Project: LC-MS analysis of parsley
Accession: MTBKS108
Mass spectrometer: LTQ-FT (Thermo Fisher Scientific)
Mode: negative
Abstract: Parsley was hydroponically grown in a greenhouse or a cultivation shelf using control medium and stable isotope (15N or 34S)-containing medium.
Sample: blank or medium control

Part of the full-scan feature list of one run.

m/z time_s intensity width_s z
355.224 3347 7.3e2 26 -
649.995 3350 1.2e3 37 -
480.438 3350 1.0e3 45 -
552.503 3350 7.8e2 41 -
526.196 3354 1.1e3 30 -
736.659 3354 9.9e2 37 -
1381.196 3354 8.7e2 41 -
526.187 3358 1.3e3 19 -
480.430 3358 9.1e2 30 -
690.614 3358 8.6e2 26 -
526.206 3373 1.1e3 43 -
385.271 3376 8.0e2 22 -
581.595 3380 1.3e3 65 -
480.450 3380 9.4e2 30 -
1381.238 3380 8.7e2 19 -
581.588 3391 1.3e3 21 -
526.199 3391 1.2e3 17 -
581.603 3394 1.5e3 36 -
650.024 3394 1.2e3 54 -
480.460 3394 9.2e2 54 -
613.913 3394 8.3e2 54 -
690.653 3394 7.6e2 35 -
552.522 3394 7.1e2 46 -
526.213 3397 1.2e3 65 -
736.695 3397 9.1e2 31 -
526.224 3400 8.9e2 24 -
480.465 3400 7.4e2 28 -
581.609 3404 1.0e3 26 -
650.032 3404 9.5e2 22 -
380.977 3415 1.2e3 91 -
275.169 3415 8.0e2 76 -
526.202 3415 7.8e2 15 -
261.153 3415 7.7e2 50 -
581.577 3423 1.1e3 15 -
526.190 3423 1.1e3 18 -
649.996 3423 1.0e3 19 -
613.886 3423 8.5e2 19 -
736.659 3423 7.4e2 22 -
690.619 3423 7.0e2 18 -
480.440 3427 7.7e2 44 -
